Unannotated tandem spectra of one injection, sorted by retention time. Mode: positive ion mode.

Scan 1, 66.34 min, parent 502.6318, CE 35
179.0983 (6), 206.2426 (6), 309.3790 (9), 339.4150 (21), 352.2513 (8), 357.2592 (10), 373.3083 (14), 374.0623 (6), 386.2180 (13), 387.3680 (14), 388.3643 (100), 389.4207 (27), 399.2470 (8), 416.1377 (8), 435.2855 (15), 438.3489 (14), 442.2287 (20), 443.3128 (6), 452.4660 (11), 458.3325 (22), 468.0747 (7), 475.5605 (11), 484.4663 (78), 485.4550 (31), 486.6834 (9), 487.3491 (6), 488.8911 (10), 493.3958 (29)

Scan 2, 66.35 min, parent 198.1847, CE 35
67.0117 (22), 69.0180 (49), 71.0774 (8), 71.9902 (19), 78.9848 (18), 80.9997 (55), 83.0548 (94), 86.0425 (19), 93.0909 (43), 94.9956 (49), 96.9705 (100), 100.0639 (29), 107.1014 (56), 108.9960 (21), 111.0077 (33), 114.1093 (26), 121.0685 (51), 125.1350 (16), 128.0699 (35), 137.8273 (15), 138.9706 (12), 142.0995 (13), 152.0811 (8), 157.0630 (26), 163.2099 (16), 170.0881 (10), 180.1544 (33), 181.1010 (14)

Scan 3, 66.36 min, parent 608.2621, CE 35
199.1442 (5), 274.0982 (25), 290.1388 (7), 301.1204 (18), 316.2059 (16), 373.3465 (20), 376.1031 (11), 387.3293 (5), 391.3104 (11), 401.3302 (35), 419.3370 (100), 461.2444 (60), 474.8718 (8), 479.2344 (92), 481.1677 (8), 487.3708 (6), 502.3863 (5), 504.7522 (8), 524.6312 (5), 530.6329 (15), 532.0963 (28), 533.3486 (40), 548.4279 (51), 562.2153 (8), 564.3981 (12), 589.3533 (15), 590.4886 (27), 591.4404 (7)

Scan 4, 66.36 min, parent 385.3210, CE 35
176.0379 (7), 188.0853 (13), 200.1676 (2), 284.2717 (2), 326.2787 (100)

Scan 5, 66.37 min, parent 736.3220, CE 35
365.2647 (3), 475.3499 (11), 562.7422 (2), 572.1983 (4), 589.3751 (100), 607.3732 (18), 615.5389 (2), 718.3519 (7), 719.3985 (6)

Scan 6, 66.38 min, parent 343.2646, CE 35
240.2456 (3), 307.1688 (3), 325.3040 (100)

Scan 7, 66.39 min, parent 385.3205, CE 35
176.0126 (5), 188.0923 (13), 200.2213 (3), 284.3455 (3), 326.2776 (100)

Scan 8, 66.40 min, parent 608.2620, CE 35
274.1489 (35), 275.2408 (6), 292.3548 (7), 298.3068 (8), 301.2048 (22), 316.3250 (18), 318.1360 (6), 373.2671 (13), 376.0837 (11), 401.2634 (50), 404.4545 (12), 419.2482 (100), 434.8365 (7), 461.3168 (86), 479.1163 (85), 504.4113 (10), 505.4696 (8), 530.4316 (8), 531.4030 (26), 532.2269 (73), 533.2255 (74), 544.0114 (7), 548.3886 (49), 562.4715 (11), 572.1705 (6), 589.3666 (39), 590.3286 (35), 591.3141 (17)

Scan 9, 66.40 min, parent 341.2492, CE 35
109.0291 (2), 120.9962 (3), 123.0432 (2), 135.0844 (3), 146.9333 (2), 149.1553 (3), 161.0676 (3), 231.2164 (2), 247.2792 (7), 305.3220 (3), 323.2441 (100)

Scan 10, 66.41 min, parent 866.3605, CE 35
274.1934 (9), 306.1095 (6), 317.0689 (6), 359.1232 (22), 377.2607 (29), 385.0250 (7), 402.4448 (6), 431.3324 (13), 445.2211 (7), 465.1578 (9), 505.4191 (10), 506.2272 (16), 530.7148 (6), 559.4551 (11), 587.2379 (5), 609.1581 (6), 634.3572 (25), 662.3389 (63), 709.2534 (6), 735.8188 (6), 736.5789 (11), 737.4243 (100), 783.6404 (6), 790.9546 (9), 791.5609 (14), 821.8421 (6), 847.2827 (11), 848.2570 (28)

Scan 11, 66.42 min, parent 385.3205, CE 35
176.0540 (8), 177.1488 (2), 188.0755 (20), 189.1209 (8), 200.1476 (3), 284.1997 (3), 326.2803 (100), 327.3074 (97)

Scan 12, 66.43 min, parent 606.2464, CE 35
503.2523 (9), 531.2003 (100), 587.4555 (3), 588.3627 (12), 596.9940 (3)

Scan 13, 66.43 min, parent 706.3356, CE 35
207.0960 (3), 209.1164 (5), 217.0808 (8), 249.0685 (7), 251.1764 (3), 263.2509 (3), 291.3027 (2), 303.1449 (3), 359.3394 (50), 385.2624 (17), 402.3620 (27), 502.0239 (2), 521.3508 (3), 550.9466 (3), 559.3169 (15), 560.4088 (10), 576.7701 (2), 577.3941 (100), 653.0231 (3), 659.9302 (2), 662.1409 (6), 674.4325 (3), 677.7379 (2), 682.6297 (5), 687.8093 (10), 688.4681 (9), 689.5119 (3), 695.4962 (3)

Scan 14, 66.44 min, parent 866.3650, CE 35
289.1878 (4), 306.2310 (6), 359.0817 (20), 377.2937 (23), 385.2206 (6), 402.1707 (7), 431.3177 (15), 488.3131 (4), 505.3030 (9), 506.3303 (10), 538.4169 (4), 559.1994 (6), 599.3506 (6), 617.2991 (3), 634.3157 (19), 661.3207 (3), 662.4737 (33), 729.6334 (5), 736.7314 (13), 737.4310 (100), 774.4301 (3), 783.3954 (5), 791.6472 (9), 822.2203 (6), 835.6190 (4), 845.3652 (4), 847.7986 (16), 848.4709 (11)

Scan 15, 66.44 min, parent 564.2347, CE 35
177.0442 (6), 234.1245 (8), 257.2579 (16), 289.2108 (5), 315.2210 (6), 369.7776 (8), 384.2021 (5), 386.3422 (17), 396.0172 (7), 417.2774 (40), 420.2159 (5), 434.2628 (5), 435.2802 (100), 461.3233 (12), 471.0173 (5), 489.2772 (67), 490.2064 (8), 499.9809 (13), 504.2402 (6), 518.2269 (6), 520.1661 (5), 527.5130 (5), 528.5166 (5), 542.5416 (5), 545.2990 (19), 546.3157 (36), 547.0660 (7), 554.7662 (10)

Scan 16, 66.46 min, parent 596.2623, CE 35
267.0657 (4), 435.2599 (53), 449.2568 (3), 467.1589 (15), 489.2653 (19), 521.3647 (10), 546.4052 (2), 564.2501 (100), 577.5120 (3), 578.4440 (6)

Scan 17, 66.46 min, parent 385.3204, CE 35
176.0948 (6), 188.0830 (14), 189.1138 (2), 200.2151 (2), 284.2986 (3), 326.3069 (100), 327.3336 (28)

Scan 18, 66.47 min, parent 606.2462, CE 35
503.3272 (11), 531.1622 (100), 587.4263 (3), 588.3642 (8)

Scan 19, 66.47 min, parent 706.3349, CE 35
206.9820 (2), 209.0468 (5), 217.0965 (6), 223.8969 (2), 227.1414 (2), 249.1331 (4), 251.1366 (2), 291.0623 (2), 327.2505 (3), 346.1385 (5), 359.2617 (62), 385.2567 (14), 402.3126 (12), 413.3079 (4), 502.0428 (2), 521.4539 (3), 559.4205 (10), 560.4252 (10), 577.2989 (100), 625.8417 (2), 656.4935 (2), 674.5587 (3), 687.5973 (5), 688.5255 (11), 689.3707 (3)

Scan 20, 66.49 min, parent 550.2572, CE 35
189.0087 (16), 243.2445 (6), 403.2405 (100), 421.1982 (22), 457.2000 (5), 475.3033 (6), 514.2921 (4), 531.2493 (5), 532.2640 (22), 533.3026 (4), 540.9109 (3)

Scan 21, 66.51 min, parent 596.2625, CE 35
267.1631 (3), 435.2727 (51), 449.3572 (4), 467.1969 (16), 489.2234 (17), 521.4138 (9), 564.2314 (100), 577.4448 (2), 578.4044 (8)

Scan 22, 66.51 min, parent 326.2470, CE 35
134.1570 (2), 176.0716 (32), 186.1778 (3), 188.0550 (100), 198.1128 (7), 199.1181 (2), 200.1302 (36), 202.1397 (39), 213.1142 (2), 214.1275 (16), 223.1765 (5), 227.1587 (25), 228.1328 (7), 233.1560 (3), 241.2359 (4), 242.2495 (2), 244.1484 (2), 268.2829 (5), 269.2419 (12), 270.2211 (21), 282.2457 (3), 284.2415 (30), 298.2783 (9), 308.3343 (28), 309.2776 (2)

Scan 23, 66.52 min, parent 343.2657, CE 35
205.0480 (3), 307.2692 (3), 324.7410 (19), 325.3458 (100)

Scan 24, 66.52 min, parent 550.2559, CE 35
189.0662 (15), 243.2962 (6), 354.4360 (3), 403.2538 (100), 421.1337 (29), 428.7891 (2), 457.2536 (6), 475.2916 (5), 518.3580 (4), 531.4812 (6), 532.3074 (25), 533.4513 (2), 540.9349 (2)

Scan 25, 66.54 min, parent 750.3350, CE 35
276.2400 (3), 379.2150 (3), 475.4474 (5), 603.4029 (100), 621.3885 (12), 732.4689 (4)

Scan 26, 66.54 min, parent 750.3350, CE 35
276.2534 (3), 379.1357 (4), 475.3631 (7), 603.4030 (100), 604.4935 (53), 621.3504 (12), 622.3531 (7), 733.2540 (4)

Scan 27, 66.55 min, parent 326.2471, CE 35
134.0643 (2), 160.1315 (2), 176.1014 (32), 186.1308 (3), 188.0699 (100), 198.1221 (6), 199.1982 (2), 200.1922 (32), 202.1032 (38), 211.9566 (3), 213.0777 (3), 214.1140 (15), 215.0399 (2), 223.1754 (5), 226.2853 (3), 227.1371 (24), 228.2049 (8), 233.0527 (2), 241.1469 (3), 258.1044 (2), 268.2821 (3), 269.1897 (11), 270.2204 (18), 282.2751 (4), 284.2505 (29), 298.2754 (7), 308.2942 (26), 309.2713 (2)

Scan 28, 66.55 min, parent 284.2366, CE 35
95.0773 (6), 109.1312 (5), 134.1596 (53), 135.9406 (5), 143.0148 (4), 148.0722 (7), 157.9930 (12), 159.0786 (12), 160.1342 (15), 169.1580 (4), 170.1599 (6), 172.1092 (38), 183.0923 (5), 184.0612 (18), 185.0946 (25), 186.1326 (34), 200.1892 (15), 213.2012 (8), 214.1795 (7), 216.2266 (4), 228.2109 (5), 231.1401 (16), 242.2393 (7), 243.1940 (5), 249.2042 (30), 256.2955 (15), 266.1203 (28), 267.1668 (100)

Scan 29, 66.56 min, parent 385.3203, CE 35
176.1979 (4), 177.1065 (5), 188.0809 (9), 189.1586 (11), 190.2069 (2), 201.1482 (2), 285.2485 (2), 327.3453 (100), 328.3061 (48)

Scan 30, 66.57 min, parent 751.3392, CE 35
276.1407 (3), 362.3053 (3), 379.2993 (3), 475.3970 (6), 476.3591 (6), 586.4916 (4), 603.4190 (100), 604.4036 (76), 621.3775 (16), 622.3763 (7), 732.3107 (3), 733.3640 (6)

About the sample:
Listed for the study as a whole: Petroselinum crispum, blank sample
Instrument: LTQ-FT (Thermo Fisher Scientific)
Sample: tissue: root; cultivar: Paramount; organism: Petroselinum crispum; treatment: cultivation shelf grown
Project: LC-MS analysis of parsley
Accession: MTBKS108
